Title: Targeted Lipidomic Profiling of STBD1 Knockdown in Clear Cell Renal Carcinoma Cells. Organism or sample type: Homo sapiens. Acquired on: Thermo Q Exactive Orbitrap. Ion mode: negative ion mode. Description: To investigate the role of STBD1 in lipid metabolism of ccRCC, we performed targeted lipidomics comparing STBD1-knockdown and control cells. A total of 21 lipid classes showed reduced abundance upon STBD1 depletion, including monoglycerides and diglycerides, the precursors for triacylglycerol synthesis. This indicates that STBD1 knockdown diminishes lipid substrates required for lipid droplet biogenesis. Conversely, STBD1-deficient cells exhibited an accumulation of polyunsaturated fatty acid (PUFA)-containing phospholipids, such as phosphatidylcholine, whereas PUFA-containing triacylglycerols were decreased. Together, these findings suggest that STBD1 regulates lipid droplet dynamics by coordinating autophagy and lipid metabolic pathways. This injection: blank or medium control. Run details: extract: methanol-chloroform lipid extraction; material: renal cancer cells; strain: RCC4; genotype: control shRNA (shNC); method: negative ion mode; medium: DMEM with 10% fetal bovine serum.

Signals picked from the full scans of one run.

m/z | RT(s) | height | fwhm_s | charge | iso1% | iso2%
609.6986 | 2 | 4.1e4 | 3 | - | - | -
541.7110 | 2 | 3.5e4 | 4 | - | - | -
350.8575 | 2 | 2.9e4 | 9 | - | - | -
511.7452 | 2 | 2.0e4 | 13 | - | - | -
204.9231 | 2 | 3.2e4 | 13 | - | - | -
241.8391 | 2 | 2.7e4 | 11 | - | - | -
210.8974 | 2 | 2.6e4 | 12 | - | - | -
310.8650 | 2 | 1.9e4 | 16 | - | - | -
300.8247 | 2 | 1.9e4 | 11 | - | - | -
330.8263 | 3 | 2.3e4 | 11 | - | - | -
735.6918 | 3 | 2.2e4 | 7 | - | - | -
209.0818 | 3 | 1.6e4 | 12 | - | - | -
342.8441 | 4 | 9.4e4 | 9 | - | - | -
345.8177 | 4 | 8.2e4 | 11 | - | - | -
369.8425 | 4 | 7.5e4 | 12 | - | - | -
222.9131 | 4 | 5.1e4 | 10 | - | - | -
384.8913 | 4 | 3.7e4 | 11 | - | - | -
311.8521 | 4 | 2.7e4 | 12 | - | - | -
224.9207 | 4 | 2.7e4 | 9 | - | - | -
269.7461 | 4 | 2.6e4 | 11 | - | - | -
200.8003 | 4 | 2.2e4 | 9 | - | - | -
299.9608 | 4 | 2.1e4 | 13 | - | - | -
520.7772 | 4 | 1.9e4 | 13 | - | - | -
466.7477 | 4 | 1.9e4 | 9 | - | - | -
353.8114 | 4 | 1.6e4 | 10 | - | - | -
314.8176 | 6 | 6.5e4 | 10 | - | - | -
308.8563 | 6 | 5.1e4 | 8 | - | - | -
228.9443 | 6 | 3.7e4 | 14 | - | - | -
234.8556 | 6 | 3.5e4 | 8 | - | - | -
368.8436 | 6 | 2.6e4 | 10 | - | - | -
446.0948 | 6 | 1.9e4 | 8 | - | - | -
208.0399 | 6 | 1.9e4 | 14 | - | - | -
208.8395 | 6 | 1.8e4 | 10 | - | - | -
278.8532 | 7 | 2.9e4 | 11 | - | - | -
519.7780 | 7 | 2.4e4 | 7 | - | - | -
245.8946 | 7 | 2.1e4 | 13 | - | - | -
216.8766 | 9 | 1.2e5 | 13 | - | - | -
233.8080 | 9 | 3.2e4 | 15 | - | - | -
223.9116 | 9 | 2.6e4 | 11 | - | - | -
505.8010 | 9 | 2.4e4 | 11 | - | - | -
657.7490 | 9 | 2.4e4 | 11 | - | - | -
524.7754 | 9 | 2.3e4 | 8 | - | - | -
337.8764 | 9 | 2.2e4 | 10 | - | - | -
692.6944 | 9 | 1.9e4 | 6 | - | - | -
243.8372 | 9 | 1.9e4 | 13 | - | - | -
215.1649 | 9 | 1.8e4 | 20 | - | - | -
342.8541 | 9 | 1.5e4 | 14 | - | - | -
240.9021 | 11 | 2.2e4 | 10 | - | - | -
337.9062 | 11 | 2.1e4 | 8 | - | - | -
622.7619 | 11 | 1.6e4 | 13 | - | - | -
210.9493 | 11 | 1.4e4 | 10 | - | - | -
243.8991 | 12 | 4.4e4 | 15 | - | - | -
411.8811 | 12 | 3.1e4 | 11 | - | - | -
226.9094 | 12 | 2.5e4 | 24 | - | - | -
446.7678 | 12 | 2.3e4 | 6 | - | - | -
241.1082 | 12 | 1.3e4 | 15 | - | - | -
608.8092 | 12 | 1.3e4 | 10 | - | - | -
282.7066 | 12 | 1.3e4 | 8 | - | - | -
214.1446 | 12 | 1.1e4 | 16 | - | - | -
204.7911 | 14 | 2.4e4 | 10 | - | - | -
206.7888 | 14 | 2.4e4 | 16 | - | - | -
231.8103 | 14 | 2.3e4 | 11 | - | - | -
332.6602 | 14 | 1.8e4 | 8 | - | - | -
214.8197 | 14 | 1.3e4 | 10 | - | - | -
488.8284 | 14 | 1.3e4 | 13 | - | - | -
456.8619 | 15 | 1.9e4 | 11 | - | - | -
462.8791 | 15 | 1.5e4 | 10 | - | - | -
371.9015 | 15 | 1.3e4 | 10 | - | - | -
216.7803 | 15 | 1.1e4 | 6 | - | - | -
393.8938 | 15 | 1.1e4 | 6 | - | - | -
219.8452 | 17 | 1.0e5 | 8 | - | - | -
209.8335 | 17 | 8.8e4 | 8 | - | - | -
221.8423 | 17 | 7.9e4 | 8 | - | - | -
265.8511 | 17 | 4.2e4 | 6 | - | - | -
233.9144 | 17 | 3.1e4 | 15 | - | - | -
261.8160 | 17 | 3.0e4 | 6 | - | - | -
259.8180 | 17 | 2.9e4 | 11 | - | - | -
255.8222 | 17 | 2.4e4 | 8 | - | - | -
267.8481 | 17 | 2.0e4 | 15 | - | - | -
257.8195 | 17 | 1.6e4 | 8 | - | - | -
214.7828 | 17 | 1.4e4 | 10 | - | - | -
512.1672 | 17 | 1.2e4 | 8 | - | - | -
219.8915 | 19 | 4.3e4 | 11 | - | - | -
221.8885 | 19 | 4.0e4 | 10 | - | - | -
251.7868 | 19 | 3.1e4 | 11 | - | - | -
249.7890 | 19 | 2.5e4 | 10 | - | - | -
248.9845 | 19 | 2.2e4 | 11 | - | - | -
396.8913 | 19 | 1.9e4 | 18 | - | - | -
201.8016 | 19 | 1.8e4 | 7 | - | - | -
353.9270 | 20 | 1.1e5 | 14 | - | - | -
339.8749 | 20 | 6.2e4 | 19 | - | - | -
363.9557 | 20 | 5.2e4 | 19 | - | - | -
251.8221 | 20 | 3.0e4 | 6 | - | - | -
355.9238 | 20 | 2.9e4 | 21 | - | - | -
206.8242 | 20 | 2.8e4 | 22 | - | - | -
229.9008 | 20 | 2.7e4 | 11 | - | - | -
328.9042 | 20 | 1.9e4 | 19 | - | - | -
222.8299 | 20 | 1.6e4 | 11 | - | - | -
271.8042 | 20 | 1.5e4 | 14 | - | - | -
343.8981 | 22 | 1.1e5 | 22 | - | - | -
243.9529 | 22 | 9.6e4 | 30 | - | - | -
345.8951 | 22 | 7.1e4 | 11 | - | - | -
235.8271 | 22 | 5.5e4 | 10 | - | - | -
285.8563 | 22 | 4.7e4 | 10 | - | - | -
221.8298 | 22 | 3.5e4 | 22 | - | - | -
223.8033 | 22 | 3.3e4 | 11 | - | - | -
261.8509 | 22 | 3.0e4 | 18 | - | - | -
229.7924 | 22 | 2.8e4 | 18 | - | - | -
333.8404 | 22 | 2.4e4 | 6 | - | - | -
237.8243 | 22 | 2.2e4 | 10 | - | - | -
228.7954 | 22 | 2.0e4 | 8 | - | - | -
245.8558 | 22 | 1.8e4 | 8 | - | - | -
377.8438 | 22 | 1.4e4 | 14 | - | - | -
228.8535 | 24 | 1.3e5 | 21 | - | - | -
243.9060 | 24 | 6.8e4 | 22 | - | - | -
274.8958 | 24 | 5.6e4 | 22 | - | - | -
477.9327 | 24 | 4.7e4 | 22 | - | - | -
365.7642 | 24 | 3.4e4 | 22 | - | - | -
363.7671 | 24 | 2.5e4 | 16 | - | - | -
349.8049 | 24 | 2.5e4 | 21 | - | - | -
451.8572 | 24 | 2.3e4 | 21 | - | - | -
349.9036 | 24 | 2.2e4 | 14 | - | - | -
453.8524 | 25 | 1.1e5 | 22 | 1 | 35 | 48
243.9136 | 25 | 9.9e4 | 22 | - | - | -
229.8614 | 25 | 8.0e4 | 22 | - | - | -
277.8747 | 25 | 8.0e4 | 22 | - | - | -
218.8248 | 25 | 5.7e4 | 24 | - | - | -
271.9088 | 25 | 4.8e4 | 21 | - | - | -
365.7995 | 25 | 4.1e4 | 19 | - | - | -
240.9113 | 25 | 3.7e4 | 21 | - | - | -
419.7428 | 25 | 2.9e4 | 18 | - | - | -
465.9091 | 25 | 2.8e4 | 19 | - | - | -
324.8113 | 25 | 2.7e4 | 13 | - | - | -
371.8340 | 25 | 2.5e4 | 19 | - | - | -
357.8336 | 25 | 2.4e4 | 21 | - | - | -
237.8170 | 25 | 2.3e4 | 13 | - | - | -
316.7792 | 25 | 2.2e4 | 21 | - | - | -
244.9139 | 25 | 2.0e4 | 19 | - | - | -
307.7226 | 25 | 1.8e4 | 10 | - | - | -
327.7208 | 27 | 7.8e4 | 21 | 1 | 28 | -
577.8576 | 27 | 4.5e4 | 16 | 1 | 48 | -
200.8462 | 27 | 3.6e4 | 17 | - | - | -
306.9065 | 27 | 3.0e4 | 19 | - | - | -
463.8808 | 27 | 2.5e4 | 22 | - | - | -
279.8722 | 27 | 2.4e4 | 21 | - | - | -
255.1602 | 27 | 1.8e4 | 34 | - | - | -
247.6047 | 27 | 1.6e4 | 19 | - | - | -
269.1761 | 27 | 1.5e4 | 16 | - | - | -
219.8325 | 28 | 1.1e5 | 24 | - | - | -
447.8175 | 28 | 8.2e4 | 21 | 1 | 28 | -
399.8863 | 28 | 3.7e4 | 19 | - | - | -
256.8741 | 28 | 3.3e4 | 22 | - | - | -
543.7479 | 28 | 3.2e4 | 17 | - | - | -
323.7290 | 28 | 3.1e4 | 13 | - | - | -
267.7867 | 28 | 2.9e4 | 17 | - | - | -
301.9042 | 28 | 2.9e4 | 6 | - | - | -
315.7715 | 28 | 2.5e4 | 19 | - | - | -
218.8492 | 28 | 2.5e4 | 19 | - | - | -
257.9065 | 28 | 2.4e4 | 19 | - | - | -
201.1492 | 28 | 2.4e4 | 34 | - | - | -
488.8712 | 28 | 2.3e4 | 19 | - | - | -
516.8069 | 28 | 2.2e4 | 16 | - | - | -
217.8442 | 28 | 2.2e4 | 21 | - | - | -
367.7971 | 28 | 1.9e4 | 8 | - | - | -
471.3329 | 28 | 1.7e4 | 24 | - | - | -
257.8928 | 28 | 1.7e4 | 14 | - | - | -
297.7820 | 30 | 1.4e5 | 19 | 1 | 21 | -
441.8286 | 30 | 1.1e5 | 19 | 1 | 24 | -
402.8812 | 30 | 9.4e4 | 19 | 1 | 34 | -
293.8699 | 30 | 8.3e4 | 21 | - | - | -
298.7900 | 30 | 7.9e4 | 19 | - | - | -
235.8200 | 30 | 7.5e4 | 24 | - | - | -
284.7817 | 30 | 7.3e4 | 17 | - | - | -
518.8013 | 30 | 6.9e4 | 19 | - | - | -
565.8348 | 30 | 6.7e4 | 19 | 1 | 47 | -
327.8886 | 30 | 5.8e4 | 21 | - | - | -
426.8135 | 30 | 5.8e4 | 16 | - | - | -
519.8007 | 30 | 4.6e4 | 14 | - | - | -
393.7949 | 30 | 4.1e4 | 21 | - | - | -
343.8315 | 30 | 3.6e4 | 13 | - | - | -
487.7731 | 30 | 3.6e4 | 19 | - | - | -
515.8063 | 30 | 3.4e4 | 16 | - | - | -
229.8539 | 30 | 3.3e4 | 21 | - | - | -
295.8672 | 30 | 3.3e4 | 21 | - | - | -
356.8318 | 30 | 3.1e4 | 17 | - | - | -
255.2330 | 30 | 2.9e4 | 37 | - | - | -
281.7872 | 30 | 2.9e4 | 19 | - | - | -
220.8219 | 30 | 2.4e4 | 21 | - | - | -
297.7335 | 30 | 2.2e4 | 14 | - | - | -
327.8511 | 30 | 2.1e4 | 21 | - | - | -
285.7893 | 30 | 1.9e4 | 19 | - | - | -
240.8901 | 30 | 1.9e4 | 19 | - | - | -
275.8960 | 30 | 1.7e4 | 14 | - | - | -
270.2156 | 30 | 1.5e4 | 18 | - | - | -
325.7239 | 31 | 1.3e5 | 19 | 1 | 33 | -
303.8986 | 31 | 1.3e5 | 21 | - | - | -
260.8990 | 31 | 1.1e5 | 19 | - | - | -
216.8459 | 31 | 1.0e5 | 22 | - | - | -
302.7830 | 31 | 6.3e4 | 19 | - | - | -
691.8351 | 31 | 5.9e4 | 14 | 1 | 69 | -
